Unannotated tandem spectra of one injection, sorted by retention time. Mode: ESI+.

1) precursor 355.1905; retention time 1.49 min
339.1812:525
338.2837:2620
337.2901:698
337.2694:349
319.3062:339
309.2864:501
277.2121:316
273.1776:10000
247.0506:448
221.1125:2259
205.1261:1904
188.1159:1303
159.1138:4852
149.0242:927
149.0174:232
145.0968:457
133.0644:1424
119.0946:466
119.0816:1776
102.1289:288
71.0484:360
59.0638:1585

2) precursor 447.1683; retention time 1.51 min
447.1688:10000
430.2240:141
391.1175:194
391.0980:412
389.1715:201
388.2517:458
387.2510:858
387.2192:912
387.1782:150
335.1788:497
335.0442:186
327.2211:681
327.1880:2617
327.1160:169
326.2002:168
285.1772:534
279.1134:360
271.2134:195
267.1624:6895
259.0168:436
223.0465:486
149.0214:166
98.9736:152

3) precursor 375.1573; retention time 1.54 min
375.1588:10000
357.2727:685
326.2466:262
317.1649:194
294.2350:124
266.2141:177
256.9613:291
225.1037:680
225.0845:1559
217.0801:214
216.1204:267
185.1337:148
173.0568:4617
157.1012:3860
155.0943:135
142.0762:3057
141.0684:588
129.0918:206
97.0798:125
59.0677:195
59.0624:466

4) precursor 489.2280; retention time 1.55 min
489.2299:10000
472.3043:352
472.2822:774
471.2906:281
431.1675:202
431.1516:202
429.2852:268
429.2471:134
429.1565:469
416.2148:849
415.2035:198
383.1386:190
369.1729:578
369.1608:124
341.1402:120
341.1249:239
301.1375:169
282.1501:272
267.1718:265
249.1098:486
135.0827:470
129.0566:276
121.0623:285
119.0814:293
119.0488:663
105.0687:2021
74.0988:111
59.0614:748

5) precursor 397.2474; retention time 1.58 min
397.2500:10000
380.3795:255
380.3016:255
379.3053:1190
362.2472:332
361.3130:622
338.9735:361
304.6961:152
296.1901:300
271.1517:215
263.1366:177
263.1283:516
217.1273:193
216.9506:193
207.0999:126
171.1177:257
159.1118:165
155.1053:163
135.1127:152
135.0810:199
135.0717:152
133.0658:1006
121.0620:192
119.0853:493
119.0308:238
107.0835:587
59.0629:4941

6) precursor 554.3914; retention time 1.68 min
554.3903:1703
496.3396:10000
478.3297:630
184.0728:1091

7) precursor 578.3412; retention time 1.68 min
543.2643:593
540.2338:227
533.2861:1801
520.3477:379
518.3345:506
518.3143:525
518.2542:10000
475.2039:341
462.2823:273
461.2592:231
459.2640:356
459.2376:524
458.2495:209
457.2025:9037
433.1606:366
401.1899:294
321.2142:340
309.1365:310
300.2994:436
279.1294:360
237.1697:413
235.1370:240
192.9547:279
119.0863:834
104.1066:318
102.1286:512
88.1130:291

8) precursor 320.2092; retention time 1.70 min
320.2089:1445
303.2286:224
303.1784:1393
285.1692:10000
219.0848:318
203.0906:2422
137.0184:201
121.0123:2805
118.9958:231

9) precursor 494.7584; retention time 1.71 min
492.8382:757
478.2184:5964
477.2134:10000
477.1907:745
473.2585:1112
464.2569:2755
462.2995:6885
453.1931:1452
450.2084:1809
436.1813:2137
435.1817:6885
435.1574:3786
434.3071:1066
431.1816:3541
379.1028:1493
364.1708:976
353.2685:1282
339.2911:3297
290.2860:871
229.0025:5216
216.0526:2631
192.9525:947
184.0718:3007
183.0378:1731
165.0351:1424
125.0001:763
104.1070:1826
88.1133:4549

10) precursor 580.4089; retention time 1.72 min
580.4063:2167
539.1386:208
531.2802:238
522.3546:10000
504.3451:272
302.1444:556
301.1406:736
184.0718:2747

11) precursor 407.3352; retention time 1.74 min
390.2780:1164
389.3139:388
347.2019:1464
301.1413:1364
239.1482:10000
195.1393:549
155.0110:3074
149.0165:479
133.0997:1133
133.0845:1246
129.0984:2566
121.1006:432
89.0574:834

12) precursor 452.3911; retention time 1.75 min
452.3877:10000
435.3702:459
435.1725:522
435.1502:83
434.3253:125
434.2856:167
417.3633:123
417.3360:634
417.3112:82
407.3431:101
399.3225:400
311.2576:106
283.1730:135
239.1501:1132
230.1240:61
135.1101:116
133.0834:224
109.1000:105
89.0613:85
85.0264:109
79.0548:125

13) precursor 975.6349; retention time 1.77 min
975.6403:8218
522.3552:2527
499.1930:721
496.3365:10000
426.3597:214

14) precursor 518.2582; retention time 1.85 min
475.2188:818
459.2475:10000
457.2016:7407
415.2253:306
321.2230:276
321.2087:264
313.2722:821
192.9568:261
146.9821:378
136.9285:214
119.0854:214
104.1063:935

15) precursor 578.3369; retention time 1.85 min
578.3301:10000
561.2799:221
518.2538:8442
517.1467:197
516.6163:242
491.2282:241
475.2209:319
475.2000:176
457.2030:8096
435.1624:299
321.2092:188
300.2939:356
282.2809:184
88.1120:1422

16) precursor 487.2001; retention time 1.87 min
487.2004:10000
485.6550:91
470.2579:359
444.2724:959
426.2718:470
364.3016:79
353.1192:641
340.2893:114
219.0718:153
219.0526:1030
209.0849:149
179.0307:111
133.0693:72
120.0907:91
59.0668:143

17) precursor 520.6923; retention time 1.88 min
504.3709:928
504.3366:1649
503.3222:1853
503.2494:2368
499.2681:2549
498.7841:2182
490.2776:2337
489.7971:1481
489.7757:813
485.3269:1617
476.3733:601
476.1962:802
475.2388:1001
475.2155:1272
475.1969:772
461.2737:1578
461.2423:1578
461.1588:591
459.2370:590
458.1968:1769
457.2025:10000
401.1839:1839
321.1961:1481
258.1140:590
184.0806:712
184.0699:3184
136.9268:644
104.1088:749

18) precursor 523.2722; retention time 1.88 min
521.6961:584
505.3464:5828
504.3402:274
446.2755:247
340.2923:639
339.2886:246
258.1081:280
185.0750:2659
184.0726:10000
124.9994:424
105.1101:572
104.1072:2136
86.0967:338
59.0624:417

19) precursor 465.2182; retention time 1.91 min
447.3690:586
409.1200:249
409.1014:311
405.2424:248
364.1778:235
331.1460:5166
313.1299:1046
301.1533:267
299.1178:479
281.1114:1342
259.0114:817
237.1615:2018
236.1584:213
235.1472:10000
234.1361:259
225.0780:323
225.0606:277
223.1465:1366
222.1346:367
220.1238:2776
213.0536:606
208.1285:333
197.0720:969
195.1195:258
167.0611:219
131.0840:352
129.0666:262
119.0842:883

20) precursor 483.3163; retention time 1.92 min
483.3152:10000
466.3945:341
466.3666:191
466.2234:712
465.3023:1191
422.2525:307
363.1893:113
342.2954:1735
341.2930:844
340.2934:1466
339.2887:283
332.1407:241
331.1556:172
325.1995:107
319.1978:106
311.3088:292
309.3014:378
284.1791:515
283.1734:751
238.1624:219
236.1533:154
236.1444:266
235.1507:248
133.0825:264
104.1083:121
90.0611:107
89.0615:197
62.0630:116

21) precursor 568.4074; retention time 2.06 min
568.4087:1875
510.3553:10000
492.3433:607
184.0727:1003

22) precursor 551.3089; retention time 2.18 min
551.3131:3506
534.2852:10000
533.2842:928
491.2238:565
464.3187:741
414.1905:321
400.2083:227
399.2107:410
379.0953:348
265.1297:239
264.1306:324
134.0672:220
133.0646:291
121.0936:262
120.0885:989
119.0849:1171

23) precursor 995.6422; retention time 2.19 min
978.4142:413
581.3845:525
580.3779:372
532.3368:10000
507.2487:802
506.2402:615
490.2179:1793
489.2155:2146
473.2615:766
465.3174:2773
464.3123:4356
446.3018:264
434.1548:319
433.1522:534
378.0902:216
377.0922:512

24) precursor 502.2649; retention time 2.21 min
502.2672:10000
500.6924:103
485.3541:57
459.2387:478
443.2480:123
441.2069:1849
161.9611:100
136.9361:53

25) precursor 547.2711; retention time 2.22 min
547.2693:10000
545.5188:61
531.2815:163
488.2779:481
487.2642:56
411.1793:50
342.3056:153
146.9816:94
119.0861:54
59.0621:1005

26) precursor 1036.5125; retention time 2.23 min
1036.5071:7358
780.4681:247
780.3929:228
548.2979:6284
547.2612:201
532.3393:264
531.2739:10000
506.3570:2585
486.2940:333
411.1815:471
397.2024:558
307.1104:286
119.0857:415

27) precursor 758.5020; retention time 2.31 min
758.5016:9985
502.2594:10000
441.2085:4880

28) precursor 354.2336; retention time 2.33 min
354.2319:6265
337.3220:1227
337.2648:1514
337.2272:294
322.2846:384
319.2764:859
319.2278:477
313.2213:466
313.2043:284
297.1295:276
295.2567:918
295.1951:10000
273.2459:353
175.1413:283
103.0748:585
88.1120:502

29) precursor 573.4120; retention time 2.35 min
573.4146:10000
528.3311:414
513.3124:188
513.2458:754
513.2039:377
513.1701:251
513.1381:251
511.1737:125
471.2007:361
469.1220:240
453.1847:3428
380.3656:162
317.1917:247
301.1496:217
295.1869:191
261.0461:554
231.2130:84
59.0637:160

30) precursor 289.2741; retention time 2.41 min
272.2368:2489
272.2191:1179
272.1836:1179
254.2215:10000
254.1403:2280
248.0079:375
247.1141:749
244.1963:745
236.2057:3051
229.1487:721
229.0472:1082
228.9575:360
227.1585:359
226.1906:1433
226.1747:358
209.1561:1722
189.1265:983
169.0117:929
135.1173:831
128.9604:541
125.0919:533
107.0685:2875
96.0891:701
89.0567:2023
82.0766:1439
81.0687:2073
59.0637:1709

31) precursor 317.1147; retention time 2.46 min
317.1146:10000
300.1612:210
299.1765:70
282.2131:68
271.2303:200
258.0588:195
257.2760:130
257.2591:65
256.9687:1434
256.2764:259
214.9570:59
210.9971:293
204.1103:115
196.9296:113
98.9760:422
88.1175:266
59.0615:62

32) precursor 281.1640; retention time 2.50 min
281.1655:3076
207.0903:1947
206.0894:931
205.0868:464
151.0278:10000
150.0261:7788
149.0232:5688
123.0327:424
122.0306:259
121.0288:316

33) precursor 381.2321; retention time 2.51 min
381.2309:1538
363.3298:285
339.2220:341
322.2151:375
321.2087:10000
103.1333:440
103.0877:266
102.1285:1316

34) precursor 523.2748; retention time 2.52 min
523.2710:10000
521.5835:200
507.3571:98
505.3327:295
463.3118:235
463.2240:470
463.1471:141
459.2156:227
437.1873:183
436.3844:1118
403.2050:1119
379.1025:128
331.1735:119
331.1389:199
237.1661:202
235.1546:134
235.1394:67
185.0712:149
184.0721:381
88.1129:441
59.0627:1008

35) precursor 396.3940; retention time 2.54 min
396.3951:10000
379.3365:119
379.2897:238
361.3086:194
355.2243:77
353.3506:2494
339.3442:132
339.3294:352
336.2184:299
336.1844:356
310.3073:1014
308.2937:1234
295.2015:170
295.1852:649
88.1115:57
72.0849:69
70.0670:853

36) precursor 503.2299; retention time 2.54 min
503.2325:8412
486.3448:430
457.3654:681
447.1851:225
447.1582:450
433.1553:3617
377.0907:10000
321.0331:3480
241.0511:220
231.0798:377
175.0145:469
165.0265:205
147.0196:1249
117.0057:230
88.1120:366
59.0626:229

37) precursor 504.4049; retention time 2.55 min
504.4019:10000
461.2624:9900
443.2523:2202
378.0955:480
377.0829:241
341.3058:1214
322.0298:215
195.0010:279
120.9651:206

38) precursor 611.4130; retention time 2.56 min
611.4139:10000
553.2466:252
551.3660:100
549.3015:301
526.3171:392
526.2891:760
524.3719:2520
524.3455:269
510.2867:97
507.2029:193
506.3583:144
465.2450:138
465.2151:69
436.2999:89
356.0674:323
301.1571:111
219.1709:63
167.9788:83
104.1017:87
59.0628:225

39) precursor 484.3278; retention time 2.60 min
484.3320:10000
467.3543:204
466.3199:2491
435.3513:328
423.2717:409
343.3105:3386
342.3073:1019
341.3075:1152
311.3019:194
308.3014:249
171.1040:82

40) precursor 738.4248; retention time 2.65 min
738.4221:10000
659.2929:98
637.3007:1676
581.2399:573
525.1829:66
393.0913:69
102.1280:1827
102.0909:114

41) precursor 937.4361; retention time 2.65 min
937.4419:10000
659.2891:9160
301.1410:3625

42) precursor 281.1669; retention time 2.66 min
281.1631:3047
207.0907:1556
206.0905:1064
205.0840:380
151.0275:10000
150.0259:8066
149.0222:5625
123.0322:335
122.0317:318
121.0265:398

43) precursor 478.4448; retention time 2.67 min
478.4431:10000
461.2768:343
460.3222:1328
460.3058:456
460.2361:456
443.3299:1008
443.2488:224
404.2923:535
324.3205:1607
306.3189:3537
167.9948:207
88.1124:7334

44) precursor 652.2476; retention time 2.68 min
644.3182:305
635.2875:10000
591.8297:293
579.2328:964
184.0726:295

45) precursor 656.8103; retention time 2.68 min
656.8074:2646
654.3351:995
648.2978:235
640.3132:1476
639.3131:10000
638.3067:579
637.3062:6094
584.2515:291
583.2482:3997
582.2440:955
581.2448:1931
527.1847:1030
526.1843:483
525.1775:429

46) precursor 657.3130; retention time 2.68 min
654.3368:341
640.3137:10000
639.3112:883
638.3072:1927
637.3043:2173
584.2512:2744
583.2484:977
582.2471:557
581.2414:732
528.1928:500
527.1849:306
525.1774:216

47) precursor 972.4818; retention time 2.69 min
972.4813:3530
655.3396:302
654.3305:3882
638.3065:1404
637.3032:10000
581.2413:1196

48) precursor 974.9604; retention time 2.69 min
974.9590:9951
966.4436:522
660.2816:531
659.2868:7095
656.3379:259
655.3409:281
654.3290:2170
640.3088:279
639.3071:590
638.3102:1428
637.3047:10000
581.2396:964

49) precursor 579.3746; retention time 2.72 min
579.3765:3433
534.2851:1014
301.1400:10000

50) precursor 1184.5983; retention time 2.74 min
1184.6006:7744
654.3320:794
637.3036:1676
548.3000:1118
531.2736:10000
411.1784:245
397.2006:511

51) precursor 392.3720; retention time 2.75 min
392.3736:10000
375.3028:162
357.2961:467
350.9845:165
310.2101:268
309.2143:155
309.1519:209
280.1661:804
279.1571:1031
271.9307:240
205.0857:404
168.0386:423
167.0319:729
151.0953:715
150.0261:3391
149.0223:7358
121.0320:223
113.1336:206
71.0874:219
57.0723:188

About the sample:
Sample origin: Mus musculus
Study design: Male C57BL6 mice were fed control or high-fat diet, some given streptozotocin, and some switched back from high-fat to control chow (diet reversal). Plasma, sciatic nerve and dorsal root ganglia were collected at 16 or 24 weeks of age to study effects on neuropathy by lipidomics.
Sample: treatment: high-fat diet, diet reversed to control; material: sciatic nerve; strain: C57BL/6; time: 24 weeks of age
Project: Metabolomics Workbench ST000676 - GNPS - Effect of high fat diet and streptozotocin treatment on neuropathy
